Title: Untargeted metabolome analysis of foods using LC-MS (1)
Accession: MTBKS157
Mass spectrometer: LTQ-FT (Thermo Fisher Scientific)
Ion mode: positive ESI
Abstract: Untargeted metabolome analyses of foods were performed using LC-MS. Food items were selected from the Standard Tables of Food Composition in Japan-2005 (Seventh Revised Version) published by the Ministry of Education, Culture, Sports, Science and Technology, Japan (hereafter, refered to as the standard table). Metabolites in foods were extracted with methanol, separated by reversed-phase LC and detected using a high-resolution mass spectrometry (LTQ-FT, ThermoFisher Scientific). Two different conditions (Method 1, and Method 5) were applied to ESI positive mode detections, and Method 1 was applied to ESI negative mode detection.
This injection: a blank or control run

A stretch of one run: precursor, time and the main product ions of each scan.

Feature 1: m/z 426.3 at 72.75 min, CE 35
{134.9=73% / 139.2=29% / 391.5=16% / 408.1=100%}

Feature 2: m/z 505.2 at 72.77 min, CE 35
{196.9=23% / 208.9=43% / 254.9=32% / 292.9=100% / 387.5=34% / 441.3=51%}

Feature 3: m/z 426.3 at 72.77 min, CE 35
{161.2=5% / 224.2=14% / 235.0=4% / 252.0=11% / 253.1=8% / 266.4=11% / 337.2=5% / 339.4=20% / 356.3=13% / 390.0=8% / 408.2=100% / 409.1=14% / 409.9=13%}

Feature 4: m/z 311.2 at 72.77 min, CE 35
{171.0=18% / 181.3=29% / 193.4=9% / 205.0=11% / 237.2=18% / 269.4=31% / 275.3=86% / 293.1=100%}

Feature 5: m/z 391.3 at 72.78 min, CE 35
{149.1=100% / 150.0=27% / 167.9=14% / 250.1=7% / 261.6=35% / 275.4=38% / 280.2=43% / 356.3=18% / 357.0=25% / 361.5=51%}

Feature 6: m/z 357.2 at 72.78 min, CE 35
{122.1=2% / 125.0=5% / 133.0=3% / 201.1=3% / 231.1=3% / 263.3=4% / 267.2=5% / 283.0=2% / 297.2=6% / 301.1=5% / 307.1=2% / 308.3=3% / 314.4=4% / 321.4=7% / 339.3=100% / 340.2=3% / 347.8=3%}

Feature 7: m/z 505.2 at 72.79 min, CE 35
{180.6=12% / 217.2=7% / 224.9=12% / 253.0=100% / 255.1=6% / 310.2=6% / 313.4=4% / 339.3=10% / 405.6=6% / 431.3=22% / 461.5=15%}

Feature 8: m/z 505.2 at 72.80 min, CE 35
{178.9=13% / 250.0=20% / 253.1=27% / 254.1=100% / 262.1=41% / 360.3=11% / 459.4=18% / 471.2=57% / 472.2=12% / 487.5=19%}

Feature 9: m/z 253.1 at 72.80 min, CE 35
{91.0=4% / 107.8=4% / 111.7=3% / 121.1=9% / 123.0=3% / 129.1=3% / 130.0=6% / 133.0=12% / 151.7=41% / 152.4=2% / 153.1=9% / 167.1=5% / 168.2=5% / 170.9=5% / 184.0=3% / 191.2=8% / 195.3=6% / 197.2=16% / 198.1=4% / 209.2=5% / 210.2=4% / 210.9=5% / 215.3=4% / 219.4=13% / 236.0=5% / 237.1=100% / 239.1=5% / 240.3=9%}

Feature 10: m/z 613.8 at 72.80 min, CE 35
{216.8=55% / 311.1=100% / 567.2=62%}

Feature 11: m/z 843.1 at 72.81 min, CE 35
{686.5=28% / 806.7=100%}

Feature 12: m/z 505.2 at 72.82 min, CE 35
{241.4=18% / 253.2=100% / 291.1=22% / 292.2=12% / 419.1=16%}
